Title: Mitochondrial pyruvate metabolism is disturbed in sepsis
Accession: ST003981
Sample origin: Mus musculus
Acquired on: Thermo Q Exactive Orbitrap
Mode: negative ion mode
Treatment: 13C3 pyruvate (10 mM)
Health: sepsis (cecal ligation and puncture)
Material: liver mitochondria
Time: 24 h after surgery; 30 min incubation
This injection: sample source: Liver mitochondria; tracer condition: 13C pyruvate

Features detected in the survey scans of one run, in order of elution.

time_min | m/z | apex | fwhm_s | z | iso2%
1.52 | 232.105 | 1.6e6 | 4 | 1 | -
1.52 | 185.094 | 9.7e5 | 4 | - | -
1.52 | 303.037 | 6.2e5 | 3 | - | -
1.52 | 328.123 | 5.2e5 | 3 | - | -
1.52 | 93.050 | 3.3e5 | 4 | - | -
1.53 | 186.100 | 7.1e6 | 4 | 1 | 3
1.53 | 222.076 | 1.6e6 | 4 | - | -
1.53 | 124.066 | 1.2e6 | 4 | - | -
1.53 | 177.965 | 6.9e5 | 4 | - | -
1.53 | 224.073 | 5.0e5 | 4 | - | -
1.53 | 249.095 | 4.7e5 | 4 | - | -
1.53 | 167.083 | 4.2e5 | 4 | - | -
1.53 | 89.926 | 3.4e5 | 10 | - | -
1.54 | 221.958 | 2.1e6 | 27 | - | -
1.54 | 177.968 | 1.5e6 | 6 | - | -
1.54 | 411.934 | 4.1e5 | 25 | - | -
1.57 | 483.133 | 5.6e6 | 3 | 1 | 4
1.57 | 89.024 | 1.4e6 | 3 | - | -
1.57 | 469.117 | 6.8e5 | 3 | - | -
1.57 | 75.916 | 5.5e5 | 2 | - | -
1.57 | 563.183 | 5.2e5 | 4 | - | -
1.57 | 540.050 | 5.2e5 | 3 | - | -
1.58 | 458.046 | 3.7e6 | 13 | - | -
1.58 | 457.049 | 2.4e6 | 4 | - | -
1.58 | 75.916 | 1.5e6 | 2 | - | -
1.58 | 517.071 | 1.1e6 | 3 | - | -
1.58 | 423.111 | 9.4e5 | 3 | - | -
1.58 | 398.025 | 7.9e5 | 11 | - | -
1.58 | 519.066 | 4.4e5 | 4 | - | -
1.58 | 397.027 | 3.4e5 | 3 | - | -
1.59 | 765.227 | 2.8e6 | 9 | 1 | 8
1.59 | 76.027 | 9.7e5 | 2 | - | -
1.59 | 441.124 | 6.9e5 | 8 | - | -
1.59 | 825.247 | 6.1e5 | 7 | - | -
1.59 | 431.023 | 4.3e5 | 11 | - | -
1.59 | 845.275 | 3.8e5 | 6 | 1 | -
1.59 | 665.214 | 3.3e5 | 3 | - | -
1.60 | 75.916 | 6.0e6 | 2 | - | -
1.60 | 445.119 | 5.4e5 | 7 | 1 | -
1.60 | 459.135 | 4.6e5 | 5 | - | -
1.61 | 729.229 | 1.7e6 | 5 | 1 | -
1.61 | 445.155 | 1.6e6 | 6 | 1 | -
1.61 | 443.139 | 1.2e6 | 6 | 1 | -
1.61 | 500.234 | 6.2e5 | 11 | - | -
1.61 | 402.118 | 5.2e5 | 6 | - | -
1.61 | 463.129 | 3.6e5 | 5 | - | -
1.62 | 417.123 | 6.2e6 | 5 | 1 | 4
1.62 | 76.028 | 4.2e6 | 3 | - | -
1.62 | 116.929 | 3.3e6 | 2 | - | -
1.62 | 433.119 | 3.0e6 | 5 | 1 | -
1.62 | 76.027 | 2.6e6 | 4 | - | -
1.62 | 429.124 | 2.5e6 | 7 | 1 | -
1.62 | 719.201 | 2.2e6 | 6 | 1 | 29
1.62 | 415.108 | 1.9e6 | 5 | 1 | -
1.62 | 388.108 | 1.2e6 | 5 | - | -
1.62 | 82.586 | 7.8e5 | 4 | - | -
1.62 | 464.141 | 7.6e5 | 6 | 1 | -
1.62 | 460.046 | 6.1e5 | 13 | - | -
1.62 | 681.209 | 5.9e5 | 3 | - | -
1.62 | 100.284 | 5.7e5 | 6 | - | -
1.62 | 384.113 | 4.9e5 | 6 | - | -
1.62 | 170.809 | 4.8e5 | 3 | - | -
1.62 | 399.113 | 3.8e5 | 3 | - | -
1.62 | 82.585 | 3.7e5 | 3 | - | -
1.62 | 406.108 | 3.4e5 | 13 | - | -
1.62 | 85.279 | 3.4e5 | 6 | - | -
1.62 | 339.091 | 3.2e5 | 4 | - | -
1.63 | 435.090 | 3.4e5 | 8 | - | -
1.64 | 431.139 | 1.6e6 | 6 | 1 | -
1.65 | 75.916 | 5.1e6 | 4 | - | -
1.65 | 740.141 | 4.1e6 | 8 | 1 | 11
1.65 | 739.144 | 2.4e6 | 8 | - | -
1.65 | 75.009 | 1.6e6 | 3 | - | -
1.65 | 736.135 | 4.6e5 | 7 | - | -
1.65 | 404.103 | 1.0e7 | 14 | 1 | -
1.65 | 459.044 | 4.5e6 | 13 | - | -
1.65 | 130.944 | 2.3e6 | 2 | - | -
1.65 | 801.158 | 3.2e5 | 7 | - | -
1.66 | 439.085 | 6.1e5 | 17 | - | -
1.66 | 455.100 | 4.6e5 | 12 | - | -
1.68 | 341.102 | 2.2e6 | 7 | - | -
1.68 | 401.118 | 1.4e6 | 3 | - | -
1.69 | 341.119 | 7.1e5 | 12 | - | -
1.69 | 71.014 | 6.2e5 | 9 | - | -
1.69 | 246.120 | 5.4e5 | 10 | - | -
1.70 | 892.294 | 4.0e6 | 9 | 1 | 9
1.70 | 119.035 | 2.0e6 | 9 | - | -
1.70 | 395.171 | 1.4e6 | 8 | - | -
1.70 | 186.100 | 1.0e6 | 10 | - | -
1.71 | 130.944 | 7.8e6 | 3 | - | -
1.71 | 341.102 | 1.5e6 | 7 | - | -
1.71 | 208.059 | 5.1e5 | 8 | - | -
1.71 | 221.957 | 4.9e5 | 3 | - | -
1.72 | 132.923 | 1.9e6 | 10 | - | -
1.72 | 113.926 | 9.0e5 | 10 | - | -
1.72 | 471.066 | 9.0e5 | 8 | 1 | -
1.72 | 644.349 | 3.7e5 | 5 | - | -
1.73 | 116.929 | 7.7e6 | 21 | - | -
1.73 | 100.934 | 5.1e6 | 11 | - | -
1.73 | 302.232 | 2.2e6 | 4 | 1 | -
